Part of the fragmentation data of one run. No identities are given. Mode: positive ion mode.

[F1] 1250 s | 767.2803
strong (over 40%) | 415.1412
medium (10 to 40%) | 399.1764

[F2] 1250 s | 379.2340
strong (over 40%) | 250.0827 232.0723
weak (up to 10%) | 109.0997 151.1458 137.1304 377.6570

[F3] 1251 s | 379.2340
strong (over 40%) | 362.1721
medium (10 to 40%) | 250.0591 361.3427

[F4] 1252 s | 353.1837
strong (over 40%) | 83.0471 159.0109 335.3222 215.0559 297.1174 211.0070
medium (10 to 40%) | 281.2982 336.3561 293.2686 317.3508 266.8412 283.3468 311.1925
weak (up to 10%) | 273.1543 265.2513 203.2096 282.2712 241.1399 223.0444 249.1990 307.2680 295.1200

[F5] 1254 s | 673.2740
strong (over 40%) | 561.1489 617.2107
medium (10 to 40%) | 505.0869 387.1437 331.0816 673.2734
weak (up to 10%) | 198.9891 109.0635

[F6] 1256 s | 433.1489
strong (over 40%) | 433.1481
medium (10 to 40%) | 244.9940 98.9830 377.0864
weak (up to 10%) | 147.1148 321.0244 215.1398 223.0485 279.1106 210.9470 271.2017 208.9501 159.0782 189.1611 163.0132 161.1304 226.9836 151.0133 133.0995 91.0530

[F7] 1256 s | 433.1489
strong (over 40%) | 377.0366 320.9487 335.1263
medium (10 to 40%) | 279.0592 322.8940 215.0468 244.9295
weak (up to 10%) | 222.9538 271.1977

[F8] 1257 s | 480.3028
strong (over 40%) | 339.2847
medium (10 to 40%) | 104.1057
weak (up to 10%) | 308.2905 184.0709 240.0958 199.1299

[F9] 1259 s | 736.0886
strong (over 40%) | 718.9884
medium (10 to 40%) | 700.7056
weak (up to 10%) | 717.6017 719.6798 184.0014 692.1024 701.5303

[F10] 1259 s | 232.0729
strong (over 40%) | 232.0724
medium (10 to 40%) | 204.0779 105.0322
weak (up to 10%) | 177.0676

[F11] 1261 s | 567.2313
strong (over 40%) | 549.4895 509.4242
medium (10 to 40%) | 548.6885 507.2855 523.3306 429.4466 550.5007 558.6332 522.4128 460.2107 315.3524 466.9282 508.4298 426.4365 511.2203 504.2496 503.4751 546.8641 468.6740 414.6901 521.4485 364.3268

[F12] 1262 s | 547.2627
strong (over 40%) | 491.1780 530.4682 529.4557
medium (10 to 40%) | 490.3479 528.7089 489.3213 503.3410
weak (up to 10%) | 487.3655 488.3709 538.7380 473.2868 504.4350

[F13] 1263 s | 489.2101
strong (over 40%) | 377.0865 321.0244
medium (10 to 40%) | 489.2094 433.1479 147.0186
weak (up to 10%) | 165.0288 117.0085

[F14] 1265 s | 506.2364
strong (over 40%) | 489.2154
medium (10 to 40%) | 488.1569 365.3842
weak (up to 10%) | 433.0970

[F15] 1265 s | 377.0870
strong (over 40%) | 321.0243 377.0864 147.0186
medium (10 to 40%) | 165.0288 223.0486 241.0590
weak (up to 10%) | 175.0129 117.0085 244.9939

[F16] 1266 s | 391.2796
strong (over 40%) | 149.0213
medium (10 to 40%) | 166.9986 148.9884
weak (up to 10%) | 181.0235 167.0313

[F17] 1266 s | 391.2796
strong (over 40%) | 279.1168
medium (10 to 40%) | 149.0131 373.3667 166.9908 261.1381 113.1162
weak (up to 10%) | 333.2638 331.2425 181.0388

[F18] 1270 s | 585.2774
strong (over 40%) | 97.0749
weak (up to 10%) | 133.0843

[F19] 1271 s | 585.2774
strong (over 40%) | 567.5078 568.4987
medium (10 to 40%) | 576.5551 525.2276 527.2973
weak (up to 10%) | 566.5391 509.6138 371.2450 556.2499 541.3580 522.3454 500.2660 356.1083 397.3172 327.3538 549.3808

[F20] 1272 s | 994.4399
strong (over 40%) | 907.4973 962.8446 908.5825 950.6356 976.7986 934.0872
medium (10 to 40%) | 977.8964 958.4991 877.4984 964.2299 586.0080 710.2205 909.7125 985.7386 605.6550 935.4108 873.9885 538.4475 834.6210 932.3174 975.6511 592.6341

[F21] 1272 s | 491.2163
strong (over 40%) | 491.2136
medium (10 to 40%) | 435.1536 379.0919
weak (up to 10%) | 378.0894 434.1504 184.0703 322.0294 323.0306 377.0796 402.9759

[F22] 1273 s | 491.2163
strong (over 40%) | 435.1496
medium (10 to 40%) | 434.1400 379.1270 378.1840
weak (up to 10%) | 473.4660 475.0001 433.1481

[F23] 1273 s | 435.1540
strong (over 40%) | 435.1531
medium (10 to 40%) | 246.9982 147.1147 379.0914 244.9937 98.9829 245.9972 148.1180 323.0291 224.9756 149.1214
weak (up to 10%) | 322.0273 378.0896 223.0483 224.0520 225.0539 217.1467 215.1395 163.0134 91.0530 281.1157 161.1302

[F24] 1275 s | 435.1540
strong (over 40%) | 379.0492 322.9721 337.1585
medium (10 to 40%) | 378.0253 320.9112 335.2434 324.9016 281.1158 228.9361 417.4317
weak (up to 10%) | 322.0061 377.1873 279.1284 280.2319 273.3084

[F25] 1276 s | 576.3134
strong (over 40%) | 531.3038 433.1497
medium (10 to 40%) | 559.5321 558.6354 397.2837
weak (up to 10%) | 567.9812 411.2728 489.3196 207.1961 530.3634 541.4354 518.4326 557.5496 490.8130 184.0848

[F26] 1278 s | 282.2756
strong (over 40%) | 264.2076 265.2840 252.2106
weak (up to 10%) | 180.1888 259.7785 71.1036 240.1283 227.1313 128.1434

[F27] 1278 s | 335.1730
strong (over 40%) | 335.1723
medium (10 to 40%) | 243.1707 279.1103
weak (up to 10%) | 271.2016 295.1414 223.0484 215.1396 269.1862 95.0843 277.1313 213.1611 231.1713 193.0382 159.0786 123.1151 281.1267 109.0998 283.1419 121.0996 317.2977 137.1292 317.2727

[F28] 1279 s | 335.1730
strong (over 40%) | 279.0357 243.1447 271.1713
medium (10 to 40%) | 222.9883 277.0924
weak (up to 10%) | 215.0846 213.2192 317.3123 281.0474

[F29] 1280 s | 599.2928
strong (over 40%) | 581.4984 582.5263 470.3236
medium (10 to 40%) | 526.4980 538.9537 514.2744 454.4547 554.9446 541.3943 525.4600 537.4577 505.6732 557.2700 564.6307 540.1318 572.6930 590.2511 496.4692 283.2310 543.3777 478.1772 556.5347

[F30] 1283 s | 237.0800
strong (over 40%) | 195.0335 116.9666
medium (10 to 40%) | 134.9769
weak (up to 10%) | 237.0807

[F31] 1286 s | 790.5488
strong (over 40%) | 605.5791
medium (10 to 40%) | 773.6841
weak (up to 10%) | 772.6823 591.6586 606.3915

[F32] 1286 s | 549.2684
strong (over 40%) | 184.0708 462.2621 461.2583
medium (10 to 40%) | 207.9952 549.2729 104.1056 342.3048 443.2498 341.2987 444.2504 185.0747 199.9377
weak (up to 10%) | 365.2775 392.9152 216.0187 393.4533 193.1259 105.0337 449.1776 189.0216 110.0422 115.0447

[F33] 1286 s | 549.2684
strong (over 40%) | 531.4681 530.5251 444.2227
medium (10 to 40%) | 461.2521 540.7798 489.2773 434.1716 462.3665 429.3466 184.0107 443.3440 532.4477 475.2850
weak (up to 10%) | 433.2537 499.5024 343.0974 491.0204 513.4382 207.9669 381.4021 505.1537 493.1167

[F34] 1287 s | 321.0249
strong (over 40%) | 147.0188 321.0246
medium (10 to 40%) | 165.0290 175.0132 241.0593
weak (up to 10%) | 254.9784

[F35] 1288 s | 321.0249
strong (over 40%) | 146.9332 241.0061
medium (10 to 40%) | 175.0166 254.9298 222.9529 303.2561 208.9726
weak (up to 10%) | 165.0343 239.1320 291.2397

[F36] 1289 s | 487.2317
strong (over 40%) | 281.0143 235.0461
medium (10 to 40%) | 431.1994
weak (up to 10%) | 217.0397

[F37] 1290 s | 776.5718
strong (over 40%) | 591.6466
medium (10 to 40%) | 558.1484 758.3258 744.4547 183.9973 746.5793
weak (up to 10%) | 759.6442 477.4420 717.5547 716.4153 733.3445 670.2863 402.3435 465.1997 627.5276 604.9427 692.7257 714.7262 671.6234 596.7538

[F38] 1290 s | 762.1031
strong (over 40%) | 198.1095 170.1151
medium (10 to 40%) | 184.0706 647.0405

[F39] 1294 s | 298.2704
strong (over 40%) | 88.0330
medium (10 to 40%) | 280.2617 281.2870 263.2078 262.2507 219.9605
weak (up to 10%) | 211.2024 268.2524

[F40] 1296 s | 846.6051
strong (over 40%) | 661.7402
medium (10 to 40%) | 829.6703 828.4319
weak (up to 10%) | 759.5483 562.2396 660.7369 639.7744 564.4210 814.4276 745.6420

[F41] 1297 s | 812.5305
strong (over 40%) | 725.5441 605.5717 207.9352 627.6899 714.6847
medium (10 to 40%) | 812.5397
weak (up to 10%) | 794.7432 645.6322 528.3615 454.3294 727.4464 753.3687

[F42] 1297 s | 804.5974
strong (over 40%) | 133.0840 184.0704
medium (10 to 40%) | 117.0894 177.1093
weak (up to 10%) | 97.0996 131.0681 259.8368 185.0740 139.0481 521.2658 147.0908 662.2585 359.3108 189.1134 220.9985 160.1616 166.9398

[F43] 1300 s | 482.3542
strong (over 40%) | 104.1057 482.3532
medium (10 to 40%) | 184.0706

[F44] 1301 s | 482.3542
strong (over 40%) | 104.1082 465.3832
weak (up to 10%) | 464.3834

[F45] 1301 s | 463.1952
strong (over 40%) | 257.0302 463.1942 193.0594
medium (10 to 40%) | 163.0495
weak (up to 10%) | 179.0442 177.0649 161.0338 211.0700 431.1682 197.0545 243.0146

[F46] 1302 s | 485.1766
strong (over 40%) | 485.1762
medium (10 to 40%) | 104.1058
weak (up to 10%) | 105.1090 184.0709 106.1094 185.0748

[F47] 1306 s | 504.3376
strong (over 40%) | 445.2629
medium (10 to 40%) | 104.1057 504.3354

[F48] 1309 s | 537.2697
strong (over 40%) | 193.0983
medium (10 to 40%) | 105.0321 295.1441
weak (up to 10%) | 117.0683 115.0527 217.0979 167.0831 219.1135 91.0531

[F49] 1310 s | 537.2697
strong (over 40%) | 399.2148 295.1043
medium (10 to 40%) | 193.0314 520.1762 313.1355 297.2251 417.2268 321.1436 519.3652
weak (up to 10%) | 504.1639 167.0705 309.1292 281.1958

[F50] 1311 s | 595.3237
strong (over 40%) | 586.2231 577.3948
medium (10 to 40%) | 587.0692 578.3771 551.4189 457.4111 566.9863 563.2134
weak (up to 10%) | 535.6096 534.8225 564.5859 537.3811 481.3297 558.5682 296.1974 463.3171 383.8725 576.3609 486.5209 423.4293 519.3990 491.4698

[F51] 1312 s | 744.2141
strong (over 40%) | 717.2526
medium (10 to 40%) | 659.2616 184.0600 603.6270 727.4276
weak (up to 10%) | 641.2435 725.7172 708.3126 685.5682 686.4204 684.5204 726.4142 504.4906

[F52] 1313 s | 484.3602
strong (over 40%) | 104.1058 484.3599
medium (10 to 40%) | 105.1089 184.0706

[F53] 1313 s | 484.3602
strong (over 40%) | 104.0719 105.0990
medium (10 to 40%) | 467.4317 466.4831
weak (up to 10%) | 476.0443 465.8479 424.3871 422.2806 184.0717 448.6573 439.3073 455.1388 386.3155 453.4787 396.2192 279.0128

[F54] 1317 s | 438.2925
strong (over 40%) | 266.2805
medium (10 to 40%) | 284.2909 420.2818 364.2564
weak (up to 10%) | 438.2916

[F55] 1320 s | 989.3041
strong (over 40%) | 527.1500
medium (10 to 40%) | 526.1519 525.1749

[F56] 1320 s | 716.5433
strong (over 40%) | 133.0842
medium (10 to 40%) | 177.1097 117.0895 184.0708
weak (up to 10%) | 97.1001 131.0686 111.1154

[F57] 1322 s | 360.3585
strong (over 40%) | 360.3580 119.0841
medium (10 to 40%) | 240.2653
weak (up to 10%) | 242.2809

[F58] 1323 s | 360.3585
strong (over 40%) | 240.2122 119.0365
medium (10 to 40%) | 242.2268

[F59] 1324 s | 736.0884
strong (over 40%) | 719.0000 701.0187
medium (10 to 40%) | 673.0878
weak (up to 10%) | 184.0659 719.6257 717.4211

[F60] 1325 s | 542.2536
strong (over 40%) | 97.1000 111.1154
medium (10 to 40%) | 125.1307 283.2591 209.2233 185.1145 95.0480 215.1245 139.1462
weak (up to 10%) | 153.1617 95.0843 207.2078 107.0477

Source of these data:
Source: Homo sapiens
Acquired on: LTQ Orbitrap Velos
Treatment: pandemic H1N1 influenza virus (Cal04)
Material: cultured lung cells, lipid extract
Method: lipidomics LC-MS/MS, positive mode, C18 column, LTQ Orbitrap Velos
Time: 12 h
Extract: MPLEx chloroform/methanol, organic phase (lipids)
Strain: Calu-3
Project: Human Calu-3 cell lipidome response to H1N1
